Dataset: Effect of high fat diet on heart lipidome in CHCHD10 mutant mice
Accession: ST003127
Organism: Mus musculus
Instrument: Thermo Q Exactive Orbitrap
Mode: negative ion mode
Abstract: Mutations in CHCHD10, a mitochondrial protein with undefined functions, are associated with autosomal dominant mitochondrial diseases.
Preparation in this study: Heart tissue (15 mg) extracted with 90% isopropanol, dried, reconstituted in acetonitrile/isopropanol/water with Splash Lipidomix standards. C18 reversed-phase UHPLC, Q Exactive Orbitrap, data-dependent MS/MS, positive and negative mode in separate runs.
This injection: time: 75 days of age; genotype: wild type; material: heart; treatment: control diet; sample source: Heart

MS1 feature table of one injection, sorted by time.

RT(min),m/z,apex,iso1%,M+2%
17.07,748.0594,8.4e4,-,-
17.09,828.5112,4.5e5,51,-
17.09,725.5123,1.8e5,-,-
17.09,880.5517,1.4e5,-,-
17.09,1512.0398,1.4e5,-,-
17.09,829.2071,1.1e5,-,-
17.11,832.5898,6.0e5,-,-
17.11,890.5931,3.2e5,70,-
17.11,849.5479,2.3e5,-,-
17.11,1499.0563,2.1e5,-,-
17.11,930.5396,1.5e5,-,-
17.12,958.5317,2.0e5,-,-
17.12,903.5579,1.4e5,-,-
17.14,873.5513,2.4e5,55,-
17.14,953.5372,2.2e5,-,-
17.14,912.5356,1.2e5,-,-
17.16,894.5470,1.8e5,-,-
17.16,788.4489,1.5e5,-,-
17.16,923.5692,1.4e5,-,-
17.16,831.5002,1.3e5,-,-
17.16,964.5511,1.2e5,-,-
17.18,822.5679,2.4e5,-,-
17.18,249.9779,9.7e4,-,-
17.18,759.5180,7.7e4,-,-
17.20,233.1545,1.5e5,-,-
17.20,974.5103,1.0e5,-,-
17.22,723.5175,3.4e5,-,-
17.22,1487.0327,2.7e5,61,41
17.22,895.5809,1.8e5,-,-
17.22,689.5566,1.6e5,-,-
17.22,1502.0199,1.6e5,106,-
17.22,783.6427,1.1e5,-,-
17.22,634.8817,8.6e4,-,-
17.22,752.5272,7.5e4,-,-
17.22,221.1544,4.5e4,-,-
17.24,1522.0843,6.3e5,86,-
17.24,904.5682,5.8e5,48,13
17.24,1496.0690,4.8e5,103,45
17.24,708.4983,3.9e5,-,-
17.24,974.6856,3.4e5,61,-
17.24,946.5804,2.4e5,51,-
17.24,1580.1014,1.9e5,-,-
17.24,868.4657,1.8e5,35,-
17.24,822.4722,1.8e5,-,-
17.24,1597.1067,1.6e5,-,-
17.24,823.4855,1.6e5,-,-
17.24,925.5934,1.1e5,-,-
17.24,859.5282,1.0e5,-,-
17.24,1525.0940,9.5e4,-,-
17.26,1530.0817,5.3e5,-,-
17.26,1528.0371,4.3e5,65,-
17.26,823.5490,2.8e5,-,-
17.26,808.5499,1.2e5,-,-
17.30,881.6026,3.7e5,-,-
17.30,801.5033,2.2e5,-,-
17.30,709.5019,1.8e5,-,-
17.30,1266.9847,1.3e5,-,-
17.32,696.4975,3.5e5,28,-
17.32,1554.0578,2.8e5,88,-
17.32,1596.1031,2.2e5,-,-
17.32,808.5065,1.9e5,-,-
17.32,1581.1074,1.8e5,130,-
17.32,1526.0279,1.6e5,-,-
17.32,213.3977,7.3e4,-,-
17.34,1556.1031,5.0e5,100,62
17.34,744.5638,3.0e5,50,-
17.34,1513.0465,2.1e5,69,-
17.34,213.1467,2.0e5,-,-
17.34,849.4973,1.8e5,-,-
17.34,936.5377,1.8e5,56,-
17.35,1524.0913,4.2e5,-,-
17.35,1571.0929,2.2e5,-,-
17.35,734.5123,2.0e5,-,-
17.35,201.6903,1.4e5,-,-
17.35,578.5129,7.0e4,-,-
17.37,561.5231,3.9e5,-,-
17.37,894.4815,2.3e5,-,-
17.37,884.5672,2.0e5,-,-
17.37,763.9625,1.2e5,-,-
17.37,988.5531,6.4e4,-,-
17.39,1517.1283,3.8e5,78,60
17.39,1565.9616,2.8e5,-,-
17.39,827.5206,2.8e5,-,-
17.39,765.0752,1.6e5,-,-
17.39,1552.0415,1.6e5,102,-
17.39,982.5338,1.5e5,-,-
17.39,303.2328,6.4e4,-,-
17.41,897.5660,4.2e5,31,-
17.41,1598.1164,3.5e5,84,-
17.41,865.5908,2.4e5,-,-
17.41,769.5585,2.1e5,-,-
17.41,737.5841,1.6e5,-,-
17.41,900.4993,1.5e5,-,-
17.41,207.1467,6.3e4,-,-
17.41,217.7372,4.3e4,-,-
17.43,956.5559,2.9e5,35,-
17.43,768.5572,2.5e5,-,-
17.43,312.1721,4.4e4,-,-
17.45,205.6537,4.8e4,-,-
17.47,946.5799,2.2e5,-,-
17.49,955.5537,5.4e5,-,-
17.49,750.5450,3.6e5,57,-
17.49,800.5363,3.0e5,62,-
17.49,1576.1274,2.5e5,-,-
17.49,1594.1409,2.5e5,95,-
17.49,760.5515,1.7e5,-,-
17.49,1583.1196,1.4e5,66,-
17.49,787.5710,1.2e5,-,-
17.49,221.8940,1.1e5,-,-
17.49,202.6441,4.4e4,-,-
17.51,922.5750,3.8e5,46,-
17.51,1539.0652,2.8e5,89,-
17.51,871.5819,1.4e5,-,-
17.51,1233.7848,1.3e5,42,-
17.51,346.0554,1.1e5,-,-
17.51,1568.1193,1.1e5,-,-
17.51,221.1543,1.0e5,-,-
17.51,695.9949,9.9e4,-,-
17.53,848.5821,6.2e5,-,-
17.53,845.5665,4.8e5,49,-
17.53,841.5225,4.6e5,-,-
17.53,773.6080,2.2e5,-,-
17.53,857.5132,2.1e5,-,-
17.53,807.5200,2.0e5,-,-
17.53,760.5259,1.3e5,-,-
17.53,773.4748,1.3e5,-,-
17.53,954.0091,1.0e5,-,-
17.53,873.4599,8.9e4,-,-
17.53,914.4609,7.2e4,-,-
17.55,904.5685,6.3e5,43,-
17.55,839.5914,5.5e5,-,-
17.55,908.5643,1.7e5,-,-
17.55,1480.0443,1.4e5,-,-
17.55,1499.0947,1.4e5,-,-
17.56,782.4957,6.1e5,53,-
17.56,794.5713,1.2e5,-,-
17.58,1506.0818,3.1e5,63,-
17.58,801.5678,2.0e5,-,-
17.58,1431.0273,1.8e5,-,-
17.58,1275.7565,1.8e5,-,-
17.58,481.3320,1.3e5,-,-
17.60,736.5518,3.2e5,51,-
17.60,982.6919,2.5e5,-,-
17.60,1542.0932,2.4e5,112,-
17.62,1554.0878,3.6e5,89,-
17.62,1536.0438,3.2e5,133,-
17.62,882.4884,2.3e5,-,-
17.62,1511.0290,2.2e5,-,-
17.62,236.1050,1.4e5,-,-
17.62,633.8840,8.0e4,-,-
17.64,1516.0097,5.9e5,132,45
17.64,876.4733,4.1e5,56,-
17.64,1504.0735,4.1e5,67,-
17.64,787.5961,4.0e5,-,-
17.64,1491.0525,3.9e5,-,-
17.64,339.1997,3.6e5,-,-
17.64,788.6011,3.2e5,-,-
17.64,1249.7796,3.2e5,87,-
17.64,846.4381,3.1e5,-,-
17.64,933.4473,3.0e5,82,-
17.64,327.2324,2.2e5,-,-
17.64,894.4432,1.7e5,-,-
17.64,859.5278,1.4e5,-,-
17.66,830.4773,4.3e5,72,-
17.66,293.1760,4.2e5,13,-
17.66,597.4847,3.8e5,57,-
17.66,933.5996,3.5e5,64,-
17.66,231.4968,6.0e4,-,-
17.68,747.0468,5.9e5,-,-
17.68,232.3695,1.5e5,-,-
17.68,232.3639,1.1e5,-,-
17.70,325.1843,4.6e5,20,-
17.70,805.5642,2.4e5,-,-
17.72,379.2683,6.4e4,-,-
17.74,1233.7841,5.4e5,77,37
17.74,1542.0292,3.9e5,89,-
17.74,808.5131,3.9e5,-,-
17.74,858.5248,3.3e5,-,-
17.74,231.9312,2.9e5,-,-
17.74,1539.0646,2.9e5,-,-
17.74,1561.0645,2.8e5,81,-
17.74,872.4542,2.3e5,-,-
17.74,902.4865,2.1e5,-,-
17.74,1366.9783,1.9e5,-,-
17.74,602.8907,9.9e4,-,-
17.76,918.5874,5.1e5,59,-
17.76,856.4928,2.3e5,-,-
17.76,473.2822,2.2e5,-,-
17.76,634.8819,2.0e5,-,-
17.76,211.8203,4.6e4,-,-
17.78,311.1687,4.7e5,-,-
17.78,762.5663,2.7e5,60,-
17.78,857.4969,2.5e5,-,-
17.78,211.8246,5.0e4,-,-
17.79,1541.1125,3.4e5,54,-
17.79,959.6166,2.7e5,-,-
17.79,794.5340,1.8e5,-,-
17.79,1567.1262,1.5e5,-,-
17.81,752.5236,3.9e5,52,-
17.81,825.5634,2.7e5,-,-
17.81,1466.9717,2.1e5,-,-
17.81,768.5534,1.9e5,-,-
17.83,823.5513,4.4e5,-,-
17.83,824.5466,4.1e5,-,-
17.83,875.5647,3.8e5,62,-
17.83,794.5703,2.8e5,-,-
17.83,1000.7015,2.3e5,-,-
17.85,1575.1219,3.6e5,53,-
17.85,723.5161,2.2e5,-,-
17.85,735.5182,1.6e5,-,-
17.87,865.6179,2.3e5,-,-
17.87,921.5998,2.0e5,-,-
17.89,962.5554,3.5e5,77,-
17.89,877.8895,2.8e5,86,-
17.89,1009.5543,1.9e5,-,-
17.89,801.5598,1.8e5,-,-
17.91,880.2796,3.0e5,-,-
17.91,220.1523,1.0e5,-,-
17.91,294.1785,5.3e4,-,-
17.93,219.9013,5.9e5,-,-
17.93,879.4561,2.9e5,-,-
17.93,219.7759,2.3e5,-,-
17.93,1019.6708,2.1e5,-,-
17.95,879.7102,4.9e5,-,-
17.95,1008.5511,3.8e5,-,-
17.95,864.6118,3.4e5,-,-
17.95,930.5593,3.0e5,-,-
17.95,734.5125,2.3e5,-,-
17.95,647.4652,2.3e5,-,-
17.97,800.5543,5.9e5,-,-
17.97,1574.1162,4.0e5,-,-
17.97,219.5276,9.3e4,-,-
17.99,1531.0550,3.3e5,-,-
17.99,716.5144,8.5e4,-,-
18.00,832.5122,6.5e5,59,-
18.02,922.5804,5.2e5,75,-
18.02,824.5826,2.9e5,-,-
18.02,219.0142,2.0e5,-,-
18.04,1540.0684,2.3e5,-,-
18.06,863.6007,3.4e5,-,-
18.06,1501.0983,3.0e5,88,-
18.06,777.5363,2.9e5,-,-
18.06,1566.0780,1.0e5,-,-
18.08,1014.5666,1.4e5,-,-
18.08,853.5356,1.4e5,-,-
18.08,473.2823,1.1e5,-,-
18.08,1266.9855,1.0e5,-,-
18.08,294.1787,9.4e4,-,-
18.08,208.2082,9.2e4,-,-
18.08,346.0553,4.3e4,-,-
18.10,1488.0422,2.0e5,76,-
18.10,904.5686,1.9e5,-,-
18.10,634.8816,1.0e5,-,-
18.10,249.9777,9.3e4,-,-
18.10,233.1542,9.0e4,-,-
18.12,791.5091,6.1e5,-,-
18.12,722.5655,4.2e5,-,-
18.12,1490.0532,2.7e5,47,-
18.12,850.5957,2.6e5,-,-
18.12,1541.0745,2.2e5,62,-
18.12,699.4972,2.1e5,24,-
18.12,909.5987,1.9e5,-,-
18.12,1433.0688,1.6e5,121,-
18.12,907.6250,1.3e5,-,-
18.14,339.1997,2.5e5,-,-
18.14,785.5088,2.3e5,-,-
18.14,1496.0456,1.9e5,98,-
18.14,1470.0329,1.6e5,107,-
18.14,806.4805,1.3e5,-,-
18.14,1586.1225,1.1e5,-,-
18.14,231.9312,1.0e5,-,-
18.14,236.1049,9.5e4,-,-
18.16,1524.1003,5.3e5,95,71
18.16,728.5248,3.0e5,36,-
18.16,1480.0731,2.4e5,78,-
18.16,297.1524,1.5e5,-,-
18.18,894.5866,1.8e5,-,-
18.20,1506.0880,4.6e5,-,-
18.20,672.4977,4.1e5,-,-
18.20,1552.1224,3.3e5,-,-
18.20,1572.1294,2.2e5,-,-
18.20,1279.8260,1.6e5,-,-
18.22,928.5931,5.7e5,65,-
18.22,1237.7779,4.3e5,57,-
18.22,901.5819,2.4e5,-,-
18.22,1598.1378,2.2e5,136,-
18.23,675.4982,2.7e5,-,-
18.25,842.5939,5.8e5,54,-
18.25,888.5369,2.5e5,-,-
18.25,591.5223,1.9e5,-,-
18.25,765.5646,1.7e5,-,-
18.25,201.2721,1.1e5,-,-
18.25,201.6483,6.5e4,-,-
18.27,1221.7846,4.8e5,69,-
18.27,1335.1162,3.5e5,113,55
18.27,803.9893,3.4e5,62,-
18.27,934.5351,3.3e5,-,-
18.27,819.5726,3.3e5,-,-
18.27,215.0095,2.7e5,-,-
18.27,1278.0595,2.5e5,-,-
18.29,1532.1050,5.0e5,88,-
18.29,691.0008,4.3e5,-,-
18.29,201.3975,3.4e5,-,-
18.29,1305.0828,2.7e5,-,-
18.29,777.5539,2.2e5,-,-
18.29,1253.8107,2.2e5,-,-
18.29,833.5695,1.7e5,-,-
18.31,865.6161,3.8e5,-,-
18.33,701.5134,6.2e5,34,-
18.33,207.2571,2.6e5,-,-
18.35,853.9416,4.3e5,63,-
18.35,1584.1311,4.0e5,-,-
18.35,855.2645,3.5e5,34,-
18.35,824.5805,2.4e5,-,-
18.37,213.9015,4.6e5,-,-
18.37,820.5613,3.7e5,-,-
18.37,907.6262,2.7e5,-,-
18.37,984.5494,2.6e5,-,-
18.37,938.5530,2.6e5,-,-
18.37,214.1525,6.9e4,-,-
18.39,892.6084,4.4e5,69,-
18.39,897.5978,2.9e5,-,-
18.39,771.5715,1.8e5,-,-
18.39,213.7761,1.3e5,-,-
18.41,728.5247,6.5e5,72,-
18.41,948.5950,3.2e5,-,-
18.43,796.5788,4.0e5,-,-
18.43,851.5704,2.6e5,-,-
18.43,205.4101,2.0e5,-,-
18.44,1521.1368,3.4e5,-,-
18.48,850.5614,5.1e5,-,-
18.48,1524.0999,3.8e5,84,-
18.48,827.6292,3.2e5,-,-
18.48,763.5360,1.5e5,-,-
18.48,233.1542,8.3e4,-,-
18.50,888.5140,3.7e5,-,-
18.50,327.2324,3.0e5,-,-
18.52,1553.0754,5.8e5,-,-
18.52,1558.0843,4.8e5,81,-
18.52,891.5867,3.4e5,-,-
18.52,805.6178,1.5e5,-,-
18.54,814.5592,5.9e5,49,-
18.54,874.5019,5.4e5,-,-
18.54,1581.0933,4.6e5,-,-
18.54,1543.0903,4.1e5,-,-
18.56,920.4969,3.8e5,87,-
18.56,828.5767,3.2e5,-,-
18.56,1526.1097,2.3e5,-,-
18.58,1568.1003,4.1e5,-,-
18.58,814.5962,1.7e5,-,-
18.60,1485.1098,1.1e5,-,-
18.62,1575.1413,2.5e5,-,-
18.62,202.5512,2.3e5,-,-
18.62,1510.1202,2.0e5,-,-
18.62,202.6720,6.6e4,-,-
18.64,574.5329,1.6e5,-,-
18.65,914.5564,4.0e5,50,-
18.65,737.5353,3.7e5,-,-
18.65,727.5285,3.4e5,-,-
18.65,207.9012,3.1e5,-,-
18.65,832.2288,2.0e5,-,-
18.65,810.5307,1.9e5,-,-
18.67,207.6505,6.1e5,-,-
18.67,1590.1665,4.7e5,104,46
18.67,960.5527,2.9e5,-,-
18.67,1454.8734,2.7e5,110,-
18.67,882.5632,2.5e5,-,-
18.67,1511.1248,1.9e5,-,-
18.67,906.5873,1.8e5,-,-
18.67,207.7759,8.6e4,-,-
18.69,1561.1375,4.1e5,51,-
18.69,795.5767,2.1e5,-,-
18.71,1564.1445,1.6e5,-,-
18.73,762.5457,5.5e5,-,-
18.73,800.5593,4.9e5,-,-
18.73,1277.8117,3.8e5,71,40
18.73,701.5328,2.0e5,-,-
18.73,853.5795,1.5e5,-,-
18.73,891.5892,5.9e4,-,-
18.75,1498.0629,3.3e5,105,44
18.75,1560.1356,3.0e5,-,-
18.75,643.5259,1.2e5,-,-
18.75,946.5771,1.2e5,-,-
18.75,249.9778,1.1e5,-,-
18.75,851.5693,1.0e5,-,-
18.77,786.5451,4.1e5,54,-
18.77,1502.1170,3.3e5,81,48
18.77,811.5248,2.3e5,-,-
18.77,789.6115,2.2e5,-,-
18.77,565.5103,1.6e5,-,-
18.77,1524.0814,1.6e5,89,-
18.77,745.5605,8.4e4,-,-
18.79,1261.8155,5.9e5,85,-
18.79,592.5281,4.2e5,39,-
18.79,840.5740,3.5e5,45,-
18.79,784.5120,3.0e5,35,-
18.79,842.5301,2.6e5,30,-
18.79,955.6088,2.3e5,-,-
18.79,754.5418,2.0e5,51,-
18.79,1566.0915,1.9e5,-,-
